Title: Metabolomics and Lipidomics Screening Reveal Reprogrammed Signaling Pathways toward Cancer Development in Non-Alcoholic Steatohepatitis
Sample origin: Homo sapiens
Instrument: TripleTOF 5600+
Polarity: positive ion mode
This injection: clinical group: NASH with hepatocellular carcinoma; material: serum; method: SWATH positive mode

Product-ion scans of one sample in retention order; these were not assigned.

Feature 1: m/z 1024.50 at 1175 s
mz <- c(503.249, 524.368, 525.368, 546.352, 547.350, 562.325, 563.329, 564.326, 1002.584, 1008.677, 1010.702, 1011.706, 1020.627, 1022.611)
intensity <- c(5, 25, 7, 53, 16, 100, 36, 17, 5, 6, 5, 4, 5, 5)

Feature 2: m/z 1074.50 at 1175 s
mz <- c(503.258, 546.358, 547.356, 562.330, 563.334, 564.333, 1050.713, 1052.697, 1062.636, 1066.697, 1069.724, 1070.721, 1071.739, 1072.725)
intensity <- c(8, 33, 10, 100, 39, 12, 19, 6, 6, 6, 51, 31, 11, 5)

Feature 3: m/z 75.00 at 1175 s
mz <- c(50.016, 52.030, 53.003, 53.040, 55.056, 58.870, 59.050, 60.048, 60.082, 61.037, 65.037, 69.046, 72.080, 73.067)
intensity <- c(4, 3, 13, 7, 5, 9, 100, 7, 4, 11, 3, 20, 4, 7)

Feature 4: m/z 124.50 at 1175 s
mz <- c(58.065, 59.049, 59.071, 65.037, 72.080, 73.065, 91.052, 93.056, 100.073, 110.057, 118.085, 120.079, 121.027, 122.095)
intensity <- c(63, 55, 16, 51, 15, 43, 15, 16, 13, 13, 100, 12, 35, 25)

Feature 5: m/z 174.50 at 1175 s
mz <- c(65.036, 73.063, 102.090, 107.049, 115.053, 121.028, 135.044, 135.098, 149.023, 150.024, 158.096, 158.153, 163.039, 163.119)
intensity <- c(13, 23, 12, 12, 12, 14, 22, 18, 61, 14, 22, 100, 13, 14)

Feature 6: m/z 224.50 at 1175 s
mz <- c(55.054, 57.069, 121.029, 145.105, 149.023, 159.065, 173.080, 177.129, 203.140, 205.159, 215.154, 219.173, 220.181, 222.111)
intensity <- c(9, 9, 13, 9, 100, 20, 10, 9, 11, 62, 9, 17, 18, 10)

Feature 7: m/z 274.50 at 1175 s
mz <- c(57.069, 58.064, 60.080, 74.095, 121.030, 149.023, 150.026, 151.026, 201.048, 205.084, 206.092, 256.299, 261.222, 270.298)
intensity <- c(4, 1, 3, 4, 3, 100, 12, 2, 1, 6, 1, 3, 1, 2)

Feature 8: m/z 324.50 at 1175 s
mz <- c(107.049, 147.081, 149.061, 181.087, 237.151, 295.231, 297.242, 300.358, 301.142, 304.301, 305.279, 310.239, 313.265, 317.118)
intensity <- c(34, 27, 43, 100, 40, 26, 17, 44, 20, 34, 19, 23, 16, 48)

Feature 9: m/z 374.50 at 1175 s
mz <- c(149.023, 279.234, 305.248, 319.261, 329.249, 331.264, 343.266, 347.261, 349.276, 355.272, 361.273, 363.295, 368.316, 369.239)
intensity <- c(65, 44, 28, 42, 47, 100, 46, 49, 90, 31, 37, 29, 28, 26)

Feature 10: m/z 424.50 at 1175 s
mz <- c(105.033, 279.230, 387.326, 391.291, 401.272, 402.279, 403.323, 405.236, 405.335, 406.261, 407.309, 414.354, 419.316, 421.327)
intensity <- c(49, 91, 53, 63, 100, 51, 40, 36, 50, 41, 49, 43, 43, 73)

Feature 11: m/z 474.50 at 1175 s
mz <- c(341.020, 341.310, 401.318, 421.333, 429.342, 445.124, 445.333, 447.349, 452.380, 457.240, 461.328, 463.342, 464.333, 465.360)
intensity <- c(35, 37, 32, 33, 35, 35, 42, 46, 73, 100, 40, 48, 32, 50)

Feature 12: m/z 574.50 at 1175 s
mz <- c(104.108, 184.074, 503.256, 504.259, 505.256, 524.374, 525.373, 550.636, 559.470, 562.328, 563.333, 564.332, 565.335, 567.336)
intensity <- c(17, 3, 49, 25, 10, 7, 3, 5, 3, 100, 62, 36, 11, 3)

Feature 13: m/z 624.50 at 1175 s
mz <- c(184.072, 355.069, 546.350, 562.325, 563.331, 564.320, 610.182, 611.182, 611.355, 612.175, 616.177, 617.423, 618.427, 620.283)
intensity <- c(27, 25, 37, 100, 33, 16, 46, 23, 26, 23, 25, 38, 20, 23)

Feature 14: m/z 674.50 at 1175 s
mz <- c(133.084, 184.072, 307.260, 562.324, 563.329, 653.448, 655.385, 656.382, 656.491, 657.372, 657.493, 661.439, 662.456, 663.429)
intensity <- c(14, 35, 12, 45, 15, 13, 100, 33, 90, 25, 37, 43, 16, 17)

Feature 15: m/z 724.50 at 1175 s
mz <- c(184.072, 562.322, 563.322, 682.449, 700.406, 701.411, 703.574, 704.576, 705.474, 705.579, 706.532, 713.502, 714.486, 722.506)
intensity <- c(83, 27, 8, 8, 11, 10, 100, 45, 9, 13, 8, 12, 9, 54)

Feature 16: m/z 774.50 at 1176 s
mz <- c(184.075, 546.361, 562.330, 563.329, 753.478, 756.553, 757.396, 757.557, 758.223, 758.573, 766.535, 767.540, 768.529, 770.521)
intensity <- c(57, 15, 100, 37, 16, 76, 15, 25, 24, 16, 93, 53, 44, 22)

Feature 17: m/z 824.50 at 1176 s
mz <- c(184.075, 546.360, 562.332, 563.332, 564.326, 806.569, 807.570, 808.588, 810.556, 811.563, 816.559, 817.537, 818.505, 820.519)
intensity <- c(30, 16, 59, 19, 11, 100, 60, 16, 26, 11, 9, 9, 15, 17)

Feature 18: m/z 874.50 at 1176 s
mz <- c(546.349, 547.347, 562.326, 563.331, 564.327, 851.557, 852.511, 853.534, 854.584, 855.535, 858.978, 869.562, 870.061, 872.529)
intensity <- c(41, 12, 100, 38, 14, 16, 17, 12, 20, 14, 14, 21, 17, 11)

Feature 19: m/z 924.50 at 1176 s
mz <- c(487.280, 546.351, 547.357, 562.324, 563.327, 564.322, 902.055, 907.054, 909.511, 914.584, 918.014, 920.650, 921.673, 922.001)
intensity <- c(7, 82, 24, 100, 29, 13, 7, 7, 10, 9, 10, 14, 7, 7)

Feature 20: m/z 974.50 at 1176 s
mz <- c(503.252, 546.350, 547.357, 562.328, 563.329, 564.330, 954.632, 956.527, 960.628, 961.595, 966.545, 967.574, 968.576, 972.101)
intensity <- c(6, 55, 17, 100, 37, 10, 4, 4, 7, 5, 4, 4, 7, 5)

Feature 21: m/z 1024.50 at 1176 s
mz <- c(524.376, 525.372, 546.356, 547.357, 562.331, 563.333, 564.326, 1001.654, 1002.647, 1008.610, 1010.715, 1011.719, 1012.719, 1014.679)
intensity <- c(25, 8, 49, 19, 100, 36, 16, 5, 5, 4, 8, 4, 6, 4)

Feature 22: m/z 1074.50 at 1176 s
mz <- c(546.351, 547.360, 562.329, 563.331, 564.329, 1050.754, 1051.749, 1052.691, 1053.926, 1056.759, 1066.668, 1067.943, 1069.719, 1070.731)
intensity <- c(33, 9, 100, 32, 15, 6, 5, 7, 5, 5, 9, 6, 37, 18)

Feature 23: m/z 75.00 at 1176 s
mz <- c(50.013, 53.002, 53.039, 56.047, 58.871, 59.050, 60.053, 61.034, 67.053, 68.049, 69.044, 70.065, 72.080, 73.066)
intensity <- c(4, 13, 4, 3, 2, 100, 10, 14, 10, 2, 12, 5, 5, 2)

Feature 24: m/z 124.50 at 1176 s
mz <- c(58.064, 59.048, 59.073, 65.037, 72.080, 73.064, 79.052, 91.053, 93.060, 108.076, 114.094, 118.087, 121.029, 122.092)
intensity <- c(67, 40, 15, 35, 12, 28, 13, 14, 13, 14, 12, 100, 29, 15)

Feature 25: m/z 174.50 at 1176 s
mz <- c(57.070, 73.065, 102.093, 107.050, 121.029, 133.068, 135.046, 135.109, 149.024, 150.029, 152.147, 158.155, 163.039, 163.130)
intensity <- c(14, 21, 18, 14, 19, 16, 28, 18, 76, 20, 17, 100, 17, 16)

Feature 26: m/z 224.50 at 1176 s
mz <- c(57.072, 121.030, 141.004, 143.087, 149.024, 151.110, 159.066, 177.128, 205.159, 206.163, 207.167, 217.107, 219.173, 220.186)
intensity <- c(9, 10, 8, 8, 100, 9, 16, 10, 57, 8, 11, 10, 15, 16)

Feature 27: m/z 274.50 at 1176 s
mz <- c(57.069, 60.080, 71.086, 72.080, 74.096, 81.069, 121.029, 121.101, 149.023, 150.026, 201.044, 205.085, 256.299, 270.277)
intensity <- c(4, 3, 1, 1, 5, 2, 3, 1, 100, 12, 1, 7, 3, 2)

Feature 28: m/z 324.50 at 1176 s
mz <- c(107.048, 147.080, 149.058, 181.086, 237.148, 279.232, 281.249, 295.227, 300.350, 301.141, 304.299, 310.240, 313.272, 317.115)
intensity <- c(39, 30, 50, 100, 61, 30, 23, 40, 81, 45, 41, 27, 26, 66)

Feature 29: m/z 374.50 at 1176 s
mz <- c(133.094, 149.021, 163.076, 279.231, 307.261, 319.264, 329.246, 331.264, 332.265, 343.265, 347.257, 349.278, 361.281, 365.264)
intensity <- c(36, 89, 53, 51, 38, 49, 58, 88, 43, 84, 65, 100, 47, 37)

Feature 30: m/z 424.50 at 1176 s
mz <- c(105.033, 279.230, 387.324, 391.284, 401.295, 402.294, 403.322, 405.246, 405.337, 408.286, 411.323, 414.354, 419.312, 421.329)
intensity <- c(39, 75, 45, 38, 100, 32, 52, 29, 37, 41, 42, 56, 42, 47)

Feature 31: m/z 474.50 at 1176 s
mz <- c(341.016, 341.304, 421.333, 429.093, 429.338, 445.117, 445.333, 447.348, 452.370, 457.239, 461.328, 463.344, 464.329, 465.352)
intensity <- c(40, 35, 30, 32, 38, 45, 44, 49, 62, 100, 52, 62, 44, 63)

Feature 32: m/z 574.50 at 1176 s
mz <- c(104.107, 184.073, 503.254, 504.255, 505.254, 524.372, 525.382, 550.634, 551.379, 562.327, 563.332, 564.329, 565.332, 567.333)
intensity <- c(13, 4, 34, 12, 5, 12, 4, 5, 2, 100, 51, 27, 8, 3)

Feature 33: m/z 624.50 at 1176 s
mz <- c(133.085, 184.073, 355.072, 503.251, 546.353, 562.330, 563.336, 610.183, 611.183, 611.358, 612.186, 612.357, 616.179, 617.422)
intensity <- c(17, 33, 37, 16, 43, 100, 28, 63, 27, 43, 27, 20, 21, 58)

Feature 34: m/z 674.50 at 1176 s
mz <- c(133.085, 184.073, 562.329, 563.331, 616.175, 653.432, 655.384, 656.387, 656.498, 657.385, 657.493, 661.450, 662.448, 663.415)
intensity <- c(14, 35, 39, 15, 14, 13, 100, 33, 100, 17, 50, 36, 15, 12)

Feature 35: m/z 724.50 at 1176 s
mz <- c(184.074, 562.326, 563.329, 682.461, 700.420, 701.406, 702.407, 703.573, 704.577, 705.482, 705.577, 706.476, 713.506, 722.502)
intensity <- c(75, 32, 10, 9, 8, 15, 8, 100, 46, 9, 14, 9, 10, 50)

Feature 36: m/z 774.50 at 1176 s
mz <- c(184.074, 562.326, 563.327, 752.503, 756.547, 757.554, 758.226, 758.567, 759.214, 766.536, 767.527, 769.553, 770.470, 772.168)
intensity <- c(62, 100, 25, 21, 48, 27, 22, 21, 26, 67, 33, 24, 20, 14)

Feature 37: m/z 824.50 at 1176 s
mz <- c(184.073, 546.355, 562.325, 563.327, 803.527, 804.568, 805.540, 806.567, 807.572, 808.574, 810.559, 811.541, 816.465, 818.515)
intensity <- c(37, 13, 56, 20, 12, 15, 11, 100, 67, 23, 25, 16, 13, 15)

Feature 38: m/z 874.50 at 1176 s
mz <- c(503.251, 546.351, 562.326, 563.323, 564.316, 851.481, 854.586, 855.562, 856.579, 858.045, 863.539, 869.544, 870.056, 870.565)
intensity <- c(10, 29, 100, 26, 18, 11, 17, 14, 14, 9, 14, 19, 11, 14)

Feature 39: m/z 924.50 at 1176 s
mz <- c(503.259, 524.375, 546.352, 547.358, 562.328, 563.333, 564.335, 904.044, 908.637, 910.618, 914.599, 918.001, 921.639, 922.008)
intensity <- c(7, 9, 78, 24, 100, 23, 14, 8, 6, 5, 5, 6, 6, 6)

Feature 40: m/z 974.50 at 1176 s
mz <- c(503.250, 524.380, 546.356, 547.355, 560.513, 562.330, 563.332, 564.337, 954.673, 962.628, 964.606, 966.573, 970.614, 972.687)
intensity <- c(4, 13, 56, 19, 4, 100, 36, 10, 4, 4, 6, 4, 5, 5)

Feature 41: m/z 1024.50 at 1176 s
mz <- c(524.372, 525.372, 546.356, 547.357, 562.330, 563.332, 564.323, 565.327, 1002.684, 1007.642, 1010.706, 1011.716, 1012.721, 1019.571)
intensity <- c(18, 6, 51, 15, 100, 34, 17, 5, 5, 4, 6, 5, 6, 5)

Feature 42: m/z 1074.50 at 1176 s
mz <- c(524.371, 546.351, 547.358, 562.326, 563.323, 564.325, 1050.774, 1052.701, 1064.667, 1066.626, 1068.698, 1069.715, 1070.713, 1071.742)
intensity <- c(8, 37, 9, 100, 35, 10, 9, 7, 7, 7, 9, 29, 16, 7)

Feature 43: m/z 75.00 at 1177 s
mz <- c(51.023, 53.003, 53.038, 55.055, 58.865, 59.050, 60.050, 60.082, 61.028, 61.043, 65.041, 69.044, 70.064, 72.081)
intensity <- c(5, 18, 3, 5, 7, 100, 10, 4, 6, 5, 5, 18, 6, 6)

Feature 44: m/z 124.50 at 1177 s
mz <- c(58.064, 59.048, 59.070, 65.038, 72.080, 73.063, 79.056, 92.046, 107.072, 108.078, 109.015, 118.086, 121.029, 122.090)
intensity <- c(64, 52, 19, 57, 13, 17, 12, 15, 17, 12, 13, 100, 30, 17)

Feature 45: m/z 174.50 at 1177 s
mz <- c(102.092, 107.050, 107.085, 121.029, 135.045, 135.102, 149.024, 150.031, 157.089, 158.156, 161.098, 162.127, 163.040, 170.096)
intensity <- c(14, 12, 11, 13, 32, 20, 69, 14, 13, 100, 15, 12, 12, 18)

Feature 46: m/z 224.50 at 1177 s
mz <- c(57.069, 91.054, 119.084, 135.117, 141.001, 149.024, 150.025, 159.067, 187.098, 205.158, 207.165, 217.105, 219.175, 220.180)
intensity <- c(11, 13, 12, 11, 12, 100, 12, 14, 12, 58, 22, 17, 12, 24)

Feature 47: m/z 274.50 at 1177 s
mz <- c(57.070, 60.082, 71.085, 74.096, 81.071, 121.028, 149.023, 150.026, 205.085, 255.177, 256.299, 257.305, 263.233, 270.313)
intensity <- c(4, 4, 2, 6, 1, 3, 100, 13, 6, 1, 3, 1, 1, 1)

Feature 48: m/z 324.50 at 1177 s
mz <- c(107.048, 147.078, 149.058, 181.084, 237.146, 279.231, 281.242, 295.226, 300.351, 301.138, 304.297, 310.235, 313.263, 317.110)
intensity <- c(41, 39, 53, 100, 56, 52, 38, 44, 78, 30, 51, 31, 39, 61)

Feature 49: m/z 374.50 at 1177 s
mz <- c(105.033, 149.022, 163.076, 279.233, 319.264, 329.248, 331.265, 343.264, 347.252, 349.277, 353.262, 361.273, 365.264, 368.318)
intensity <- c(35, 98, 37, 53, 43, 63, 100, 43, 43, 82, 40, 43, 47, 46)

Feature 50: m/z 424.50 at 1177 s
mz <- c(105.034, 279.233, 373.295, 385.312, 387.328, 391.294, 401.294, 403.323, 406.283, 409.293, 411.331, 414.353, 419.316, 421.337)
intensity <- c(42, 82, 49, 37, 40, 35, 100, 50, 47, 34, 37, 36, 56, 48)

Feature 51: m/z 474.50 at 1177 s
mz <- c(341.017, 341.307, 421.333, 429.339, 445.122, 445.331, 447.344, 452.375, 453.369, 457.238, 461.328, 463.343, 464.338, 465.346)
intensity <- c(33, 35, 28, 30, 33, 44, 46, 62, 26, 100, 48, 47, 25, 46)

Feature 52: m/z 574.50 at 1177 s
mz <- c(104.105, 184.071, 503.250, 504.253, 505.250, 524.368, 550.386, 550.624, 551.628, 562.323, 563.327, 564.324, 565.327, 567.316)
intensity <- c(14, 3, 40, 20, 7, 6, 3, 5, 3, 100, 56, 30, 9, 4)

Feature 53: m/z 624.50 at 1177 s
mz <- c(184.072, 355.069, 546.353, 562.327, 563.328, 610.177, 611.186, 611.353, 612.179, 612.353, 615.423, 616.167, 617.422, 618.431)
intensity <- c(34, 44, 41, 100, 32, 77, 52, 63, 37, 30, 24, 31, 58, 27)

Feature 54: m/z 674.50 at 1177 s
mz <- c(157.123, 177.112, 184.074, 562.324, 563.336, 654.435, 655.383, 656.385, 656.497, 657.383, 657.502, 658.506, 661.461, 662.442)
intensity <- c(12, 12, 33, 39, 13, 12, 100, 32, 99, 29, 40, 13, 29, 25)

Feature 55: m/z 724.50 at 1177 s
mz <- c(184.074, 562.327, 563.332, 682.460, 700.415, 701.408, 702.405, 703.574, 704.578, 705.474, 705.578, 713.498, 715.494, 722.506)
intensity <- c(83, 33, 10, 8, 12, 11, 7, 100, 46, 8, 11, 11, 7, 52)

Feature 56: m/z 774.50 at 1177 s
mz <- c(184.072, 562.324, 563.325, 756.553, 757.560, 758.219, 758.560, 759.212, 759.490, 760.586, 766.530, 767.533, 768.160, 768.544)
intensity <- c(57, 100, 22, 49, 25, 22, 25, 23, 23, 21, 81, 49, 17, 22)

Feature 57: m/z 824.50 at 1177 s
mz <- c(184.070, 546.349, 562.321, 563.327, 564.331, 803.516, 804.527, 806.564, 807.555, 808.572, 810.552, 811.543, 818.536, 820.519)
intensity <- c(28, 18, 55, 17, 12, 18, 16, 100, 62, 20, 18, 14, 15, 13)

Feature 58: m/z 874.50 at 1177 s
mz <- c(503.255, 546.347, 562.322, 563.326, 564.323, 851.533, 854.565, 855.542, 856.556, 862.832, 864.614, 867.519, 869.566, 870.565)
intensity <- c(12, 22, 100, 24, 11, 9, 11, 15, 17, 10, 12, 10, 11, 18)

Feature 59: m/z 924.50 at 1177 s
mz <- c(503.259, 524.374, 546.356, 547.359, 548.357, 562.328, 563.330, 564.325, 902.021, 907.238, 914.613, 920.661, 921.672, 922.012)
intensity <- c(9, 9, 59, 24, 5, 100, 34, 19, 6, 6, 6, 8, 7, 6)

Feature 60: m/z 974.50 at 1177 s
mz <- c(503.251, 524.370, 546.351, 547.357, 562.326, 563.333, 564.326, 565.332, 962.159, 962.624, 963.529, 964.528, 969.577, 970.538)
intensity <- c(6, 8, 61, 19, 100, 26, 13, 4, 4, 5, 4, 6, 6, 5)

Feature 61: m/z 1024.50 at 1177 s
mz <- c(503.262, 524.367, 525.374, 546.354, 547.353, 562.329, 563.326, 564.331, 565.328, 1000.662, 1002.529, 1010.685, 1021.455, 1022.620)
intensity <- c(4, 18, 4, 56, 20, 100, 37, 14, 7, 6, 4, 7, 4, 4)

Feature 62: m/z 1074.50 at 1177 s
mz <- c(546.353, 547.351, 562.324, 563.330, 564.321, 1053.643, 1053.918, 1056.660, 1063.624, 1064.675, 1065.757, 1069.706, 1070.701, 1071.732)
intensity <- c(31, 14, 100, 28, 10, 9, 9, 7, 6, 11, 6, 21, 20, 7)

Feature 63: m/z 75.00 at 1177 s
mz <- c(51.023, 53.002, 53.036, 56.049, 58.067, 59.049, 60.051, 60.083, 61.033, 68.049, 69.044, 70.066, 72.046, 72.080)
intensity <- c(4, 18, 7, 3, 3, 100, 6, 4, 7, 2, 23, 4, 2, 3)

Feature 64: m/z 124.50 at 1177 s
mz <- c(58.066, 59.050, 59.073, 65.040, 72.082, 73.067, 77.041, 79.054, 91.055, 108.083, 114.093, 118.087, 121.027, 122.096)
intensity <- c(48, 38, 19, 35, 12, 17, 16, 12, 14, 12, 10, 100, 48, 14)

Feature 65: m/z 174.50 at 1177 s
mz <- c(73.065, 107.048, 121.029, 135.046, 135.102, 149.024, 150.026, 151.108, 152.145, 158.096, 158.155, 162.117, 163.040, 163.128)
intensity <- c(18, 14, 17, 32, 19, 62, 19, 15, 15, 20, 100, 15, 17, 14)

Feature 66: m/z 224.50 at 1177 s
mz <- c(119.087, 121.030, 129.069, 145.101, 149.024, 150.026, 159.069, 177.060, 205.159, 208.140, 217.109, 219.177, 220.183, 222.114)
intensity <- c(11, 11, 11, 14, 100, 11, 16, 15, 72, 11, 16, 17, 27, 21)

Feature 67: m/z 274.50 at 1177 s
mz <- c(57.070, 60.081, 71.086, 74.097, 95.086, 121.027, 121.100, 149.023, 150.026, 201.044, 205.085, 255.174, 256.298, 270.280)
intensity <- c(5, 2, 2, 6, 1, 4, 1, 100, 11, 1, 6, 1, 4, 2)

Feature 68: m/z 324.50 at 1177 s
mz <- c(107.048, 133.098, 147.079, 149.059, 181.085, 237.147, 279.232, 281.246, 295.227, 300.350, 301.138, 304.295, 313.229, 317.113)
intensity <- c(24, 20, 35, 43, 100, 46, 39, 25, 29, 77, 29, 38, 20, 62)

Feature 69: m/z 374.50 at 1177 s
mz <- c(149.024, 163.077, 279.232, 303.264, 319.266, 329.248, 331.262, 343.263, 347.261, 349.271, 355.264, 361.276, 368.313, 371.305)
intensity <- c(100, 27, 40, 29, 47, 53, 93, 43, 32, 60, 29, 30, 27, 31)

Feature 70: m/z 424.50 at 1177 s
mz <- c(105.033, 279.234, 373.278, 383.281, 387.321, 391.297, 401.273, 403.322, 405.335, 409.300, 413.330, 414.363, 419.315, 421.328)
intensity <- c(38, 80, 44, 36, 62, 56, 100, 45, 41, 40, 41, 41, 67, 46)

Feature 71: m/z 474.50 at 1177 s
mz <- c(279.233, 341.019, 403.325, 421.332, 429.336, 445.335, 447.344, 449.357, 452.371, 457.239, 461.329, 463.343, 464.344, 465.352)
intensity <- c(30, 38, 42, 45, 42, 51, 75, 46, 60, 100, 43, 64, 33, 56)

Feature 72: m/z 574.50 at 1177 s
mz <- c(104.107, 184.074, 503.253, 504.254, 505.251, 524.364, 550.627, 551.392, 561.317, 562.326, 563.331, 564.328, 565.330, 567.325)
intensity <- c(13, 3, 36, 12, 6, 7, 5, 3, 3, 100, 49, 26, 9, 4)

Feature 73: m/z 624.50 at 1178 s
mz <- c(184.072, 355.073, 546.354, 562.327, 563.329, 610.184, 611.177, 611.359, 612.184, 612.364, 616.176, 617.430, 618.426, 619.458)
intensity <- c(36, 50, 43, 100, 44, 83, 58, 63, 50, 33, 41, 87, 38, 37)

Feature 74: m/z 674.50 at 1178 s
mz <- c(157.124, 184.074, 562.319, 563.340, 653.425, 655.383, 656.377, 656.497, 657.393, 657.501, 658.497, 661.443, 662.453, 663.427)
intensity <- c(11, 24, 28, 9, 12, 71, 14, 100, 19, 43, 11, 25, 14, 10)

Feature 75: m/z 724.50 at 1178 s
mz <- c(184.074, 562.325, 563.328, 564.320, 682.456, 700.410, 701.423, 703.576, 704.579, 705.471, 705.577, 707.470, 713.504, 722.502)
intensity <- c(75, 30, 11, 7, 8, 8, 11, 100, 49, 7, 18, 7, 9, 50)

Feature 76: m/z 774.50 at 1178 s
mz <- c(184.073, 562.324, 563.328, 564.347, 754.525, 756.549, 757.554, 759.218, 759.512, 759.990, 764.520, 766.529, 767.537, 768.497)
intensity <- c(82, 100, 32, 23, 22, 92, 36, 22, 28, 22, 18, 99, 57, 25)

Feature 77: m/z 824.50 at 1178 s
mz <- c(184.073, 562.321, 563.324, 803.517, 804.023, 804.545, 806.571, 807.575, 808.570, 810.551, 811.535, 813.515, 818.518, 820.528)
intensity <- c(30, 52, 14, 19, 12, 21, 100, 65, 25, 24, 20, 13, 18, 17)

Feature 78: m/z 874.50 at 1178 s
mz <- c(546.352, 562.328, 563.333, 577.527, 850.815, 854.578, 857.501, 859.572, 862.419, 869.564, 870.081, 870.574, 871.551, 872.556)
intensity <- c(18, 100, 40, 13, 12, 18, 13, 17, 15, 23, 12, 23, 12, 12)

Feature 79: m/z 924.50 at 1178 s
mz <- c(546.356, 547.359, 562.330, 563.333, 564.336, 902.580, 908.562, 910.559, 913.607, 915.494, 916.031, 920.657, 921.521, 922.018)
intensity <- c(54, 14, 100, 27, 18, 11, 8, 8, 9, 9, 9, 15, 10, 10)

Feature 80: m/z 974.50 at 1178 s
mz <- c(503.248, 524.369, 525.373, 546.351, 547.351, 562.326, 563.322, 564.329, 954.639, 955.617, 959.965, 963.564, 964.612, 971.541)
intensity <- c(11, 14, 6, 48, 16, 100, 30, 7, 6, 5, 5, 6, 8, 5)

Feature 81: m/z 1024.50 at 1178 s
mz <- c(503.251, 524.363, 546.348, 547.356, 562.323, 563.325, 564.326, 1000.618, 1002.657, 1006.676, 1008.673, 1010.700, 1012.717, 1021.636)
intensity <- c(7, 11, 44, 17, 100, 33, 14, 6, 7, 5, 7, 8, 5, 5)

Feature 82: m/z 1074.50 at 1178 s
mz <- c(298.343, 546.349, 547.360, 562.323, 563.329, 564.332, 565.331, 1056.550, 1056.644, 1064.608, 1064.701, 1068.592, 1069.709, 1070.688)
intensity <- c(7, 26, 9, 100, 29, 11, 6, 8, 8, 7, 6, 10, 16, 13)

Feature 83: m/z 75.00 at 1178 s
mz <- c(51.024, 53.001, 53.038, 55.053, 58.029, 59.049, 60.046, 60.078, 61.029, 65.037, 68.051, 69.044, 70.064, 72.078)
intensity <- c(6, 16, 6, 3, 3, 100, 11, 4, 9, 9, 3, 24, 8, 5)

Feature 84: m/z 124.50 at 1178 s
mz <- c(58.067, 59.050, 59.073, 65.039, 72.083, 73.066, 77.040, 79.055, 91.054, 93.036, 108.079, 118.087, 121.029, 122.096)
intensity <- c(39, 44, 24, 39, 12, 33, 17, 12, 14, 14, 13, 100, 53, 15)

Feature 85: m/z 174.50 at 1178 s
mz <- c(102.092, 107.052, 135.043, 135.096, 143.076, 149.025, 150.026, 152.142, 153.142, 158.098, 158.154, 159.159, 162.112, 170.098)
intensity <- c(15, 18, 15, 14, 13, 61, 14, 14, 13, 24, 100, 14, 24, 13)

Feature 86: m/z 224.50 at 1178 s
mz <- c(73.064, 117.068, 121.030, 131.095, 145.103, 149.025, 159.068, 165.057, 205.159, 206.160, 207.161, 217.110, 219.174, 220.186)
intensity <- c(11, 11, 10, 10, 12, 100, 14, 11, 63, 13, 11, 14, 21, 16)

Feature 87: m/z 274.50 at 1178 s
mz <- c(57.070, 60.080, 71.084, 74.095, 81.069, 95.084, 121.028, 121.100, 149.022, 150.026, 201.048, 205.085, 256.297, 270.279)
intensity <- c(4, 3, 1, 6, 1, 1, 3, 1, 100, 11, 2, 6, 3, 1)

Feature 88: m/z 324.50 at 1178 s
mz <- c(107.048, 147.079, 149.059, 181.087, 237.149, 281.249, 295.226, 300.352, 301.142, 304.296, 310.241, 317.115, 317.207, 321.237)
intensity <- c(32, 29, 29, 100, 69, 26, 44, 93, 45, 47, 26, 51, 27, 25)

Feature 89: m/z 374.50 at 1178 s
mz <- c(149.022, 305.250, 319.267, 329.252, 331.262, 343.263, 347.259, 349.279, 353.269, 361.280, 362.283, 365.270, 368.323, 371.295)
intensity <- c(100, 32, 38, 46, 67, 60, 46, 43, 38, 32, 30, 31, 34, 44)

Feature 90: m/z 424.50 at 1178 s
mz <- c(279.228, 347.316, 373.288, 385.303, 387.322, 391.275, 401.278, 403.315, 405.331, 406.268, 411.329, 414.352, 419.312, 421.326)
intensity <- c(71, 39, 44, 44, 58, 47, 100, 65, 50, 62, 41, 42, 52, 47)

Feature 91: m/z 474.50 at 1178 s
mz <- c(341.020, 403.322, 421.331, 429.330, 445.123, 445.334, 447.348, 452.375, 457.235, 458.238, 461.323, 463.340, 464.334, 465.354)
intensity <- c(38, 49, 46, 71, 34, 49, 80, 64, 100, 41, 69, 87, 35, 60)
